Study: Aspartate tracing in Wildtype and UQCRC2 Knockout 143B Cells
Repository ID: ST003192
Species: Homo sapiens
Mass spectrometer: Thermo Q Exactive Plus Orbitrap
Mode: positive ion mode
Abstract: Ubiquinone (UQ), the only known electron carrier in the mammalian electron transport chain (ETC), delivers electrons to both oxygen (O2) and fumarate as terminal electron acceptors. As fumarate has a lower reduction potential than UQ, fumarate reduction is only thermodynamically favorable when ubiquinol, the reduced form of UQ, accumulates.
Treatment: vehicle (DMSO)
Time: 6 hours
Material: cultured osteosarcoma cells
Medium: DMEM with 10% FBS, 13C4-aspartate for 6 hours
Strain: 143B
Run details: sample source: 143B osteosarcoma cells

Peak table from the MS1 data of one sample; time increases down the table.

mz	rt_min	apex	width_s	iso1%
127.112	11.68	3.9e4	10	-
204.123	11.68	3.7e4	57	-
105.034	11.68	3.7e4	13	-
241.216	11.68	3.5e4	12	-
185.117	11.68	3.5e4	58	-
148.076	11.71	4.4e4	6	-
157.079	11.73	3.0e5	7	-
185.111	11.73	1.5e5	16	-
424.101	11.73	1.1e5	15	-
135.117	11.73	3.9e4	35	-
182.154	11.73	3.8e4	15	-
267.195	11.76	4.7e4	63	-
260.997	11.76	4.0e4	60	-
283.190	11.76	3.5e4	35	-
418.379	11.76	3.2e4	9	-
89.025	11.76	3.2e4	13	-
161.128	11.78	3.4e5	22	-
144.102	11.78	2.3e5	25	-
282.154	11.78	3.9e4	12	-
123.117	11.78	3.8e4	16	-
335.279	11.78	3.7e4	63	-
173.074	11.78	3.5e4	39	-
125.060	11.78	3.4e4	13	-
157.086	11.78	3.1e4	48	-
164.115	11.78	3.0e4	15	-
300.216	11.78	3.0e4	13	-
157.108	11.81	1.1e5	35	-
174.149	11.81	3.9e4	48	-
101.108	11.81	3.5e4	25	-
147.984	11.81	3.4e4	23	-
108.081	11.83	5.3e4	265	-
300.983	11.83	4.5e4	29	-
332.185	11.83	3.1e4	64	-
220.169	11.83	3.0e4	45	-
252.144	11.83	2.6e4	16	-
251.185	11.85	3.7e4	36	-
342.300	11.85	2.5e4	19	-
225.148	11.85	2.5e4	10	-
243.185	11.88	1.2e5	22	-
184.133	11.88	4.3e4	152	-
214.180	11.88	3.7e4	76	-
280.096	11.88	3.2e4	17	-
237.184	11.88	3.2e4	7	-
282.279	11.90	4.0e4	96	-
128.954	11.90	2.5e4	10	-
319.923	11.93	2.6e4	16	-
111.081	11.95	4.0e4	41	-
137.025	11.95	3.2e4	6	-
306.075	11.95	3.2e4	25	-
206.117	11.95	3.0e4	16	-
162.091	11.95	2.9e4	10	-
145.097	11.95	2.7e4	17	-
219.174	11.95	2.6e4	13	-
216.123	11.98	3.9e4	67	-
280.983	11.98	3.8e4	38	-
103.087	11.98	3.1e4	17	-
215.153	12.00	3.8e5	6	-
171.157	12.00	6.0e4	31	-
121.029	12.00	3.9e4	76	-
295.226	12.00	3.8e4	45	-
280.263	12.00	3.7e4	15	-
294.206	12.00	2.9e4	18	-
214.163	12.00	2.9e4	15	-
80.021	12.00	2.4e4	10	-
281.938	12.02	4.1e4	50	-
99.056	12.02	3.7e4	20	-
176.093	12.02	3.1e4	12	-
186.149	12.05	5.3e4	160	-
183.095	12.05	5.1e4	71	-
141.983	12.05	4.4e4	213	-
209.154	12.05	4.1e4	101	-
97.040	12.05	3.4e4	25	-
283.263	12.05	3.2e4	19	-
358.233	12.05	3.0e4	9	-
388.253	12.05	2.9e4	38	-
300.983	12.05	2.7e4	9	-
179.106	12.07	4.0e4	19	-
90.080	12.07	3.7e4	20	-
206.139	12.07	3.5e4	16	-
237.954	12.07	3.4e4	23	-
523.997	12.10	6.4e4	25	-
220.925	12.12	5.0e4	52	-
160.116	12.12	3.2e4	51	-
200.128	12.12	3.1e4	35	-
198.112	12.12	2.8e4	10	-
88.073	12.15	9.2e4	71	-
161.980	12.15	7.1e4	138	-
105.034	12.15	3.5e4	20	-
405.009	12.17	4.4e4	13	-
139.086	12.17	3.8e4	52	-
164.930	12.17	3.0e4	39	-
201.972	12.19	8.5e4	73	-
201.112	12.19	4.5e4	194	-
420.331	12.19	3.7e4	54	-
221.117	12.19	3.2e4	47	-
177.127	12.19	3.1e4	35	-
225.138	12.19	2.9e4	15	-
92.058	12.19	2.9e4	10	-
124.041	12.22	1.5e5	29	-
222.965	12.22	3.9e4	23	-
115.076	12.22	3.4e4	12	-
402.321	12.22	3.3e4	10	-
236.957	12.24	6.1e4	95	-
165.102	12.24	3.8e4	28	-
235.117	12.24	2.5e4	17	-
223.169	12.27	4.7e4	12	-
429.278	12.27	4.6e4	115	-
185.117	12.27	3.7e4	95	-
80.021	12.27	3.1e4	23	-
185.128	12.27	3.0e4	9	-
255.195	12.27	2.9e4	12	-
270.242	12.27	2.8e4	13	-
178.086	12.29	3.5e4	47	-
262.180	12.29	3.3e4	12	-
174.149	12.29	3.2e4	17	-
269.247	12.29	3.0e4	19	-
760.218	12.32	3.9e4	18	-
157.086	12.32	3.9e4	12	-
99.092	12.32	2.6e4	15	-
143.081	12.34	3.4e4	25	-
138.103	12.34	3.2e4	29	-
201.123	12.34	3.2e4	7	-
128.954	12.34	2.9e4	19	-
115.131	12.36	4.5e4	7	-
223.096	12.36	4.1e4	150	-
212.081	12.36	3.6e4	44	-
274.216	12.39	3.9e4	26	-
352.305	12.39	3.6e4	60	-
98.060	12.39	3.3e4	39	-
444.404	12.39	2.9e4	12	-
223.075	12.41	2.4e4	15	-
227.154	12.44	2.7e4	17	-
123.117	12.46	4.1e4	73	-
166.046	12.46	3.2e4	9	-
123.051	12.46	3.2e4	20	-
134.118	12.46	2.8e4	20	-
251.185	12.46	2.7e4	13	-
287.240	12.46	2.6e4	7	-
216.632	12.49	6.7e4	25	-
171.101	12.49	6.2e4	32	-
685.202	12.49	5.4e4	243	-
399.144	12.49	4.2e4	31	-
206.190	12.49	3.2e4	16	-
164.115	12.49	3.2e4	42	-
215.154	12.51	3.2e5	6	-
146.165	12.51	5.9e4	17	-
135.117	12.51	4.0e4	35	-
169.095	12.53	1.5e5	19	-
175.112	12.53	3.3e4	34	-
191.077	12.56	8.7e4	20	-
171.157	12.56	5.7e4	16	-
185.128	12.56	4.2e4	16	-
157.086	12.56	3.6e4	12	-
365.035	12.56	3.3e4	15	-
159.157	12.56	3.2e4	32	-
92.058	12.56	3.1e4	17	-
179.048	12.56	2.8e4	7	-
271.143	12.58	2.6e5	20	-
358.200	12.58	2.4e5	16	18
129.102	12.58	2.4e5	31	-
218.186	12.58	1.0e5	16	-
209.074	12.58	6.8e4	19	-
129.139	12.58	4.3e4	15	-
295.226	12.58	4.0e4	42	-
162.091	12.58	3.7e4	16	-
192.102	12.58	3.3e4	41	-
418.379	12.58	3.2e4	7	-
250.051	12.61	1.5e5	39	-
212.105	12.61	1.2e5	131	-
267.059	12.61	9.1e4	25	-
177.091	12.61	3.9e4	114	-
332.185	12.61	3.8e4	13	-
212.108	12.61	3.6e4	20	-
204.123	12.61	3.5e4	15	-
125.060	12.61	3.1e4	26	-
612.182	12.61	2.9e4	19	-
199.133	12.61	2.9e4	16	-
237.185	12.61	2.7e4	12	-
210.108	12.63	1.6e5	22	-
191.102	12.63	1.5e5	20	-
289.040	12.63	4.5e4	19	-
355.154	12.63	4.1e4	15	-
157.097	12.63	3.4e4	48	-
158.165	12.63	3.2e4	19	-
227.200	12.63	3.1e4	45	-
91.095	12.63	3.1e4	17	-
344.227	12.66	4.7e4	80	-
364.226	12.66	4.3e4	74	-
212.086	12.68	1.2e5	99	-
171.143	12.68	6.1e4	82	-
101.108	12.68	4.7e4	55	-
283.263	12.68	3.6e4	17	-
371.339	12.68	3.2e4	28	-
169.122	12.68	3.1e4	10	-
235.117	12.68	2.9e4	13	-
198.112	12.68	2.7e4	12	-
308.279	12.70	4.8e4	182	-
226.180	12.70	4.7e4	99	-
143.118	12.70	3.6e4	7	-
283.190	12.70	3.4e4	15	-
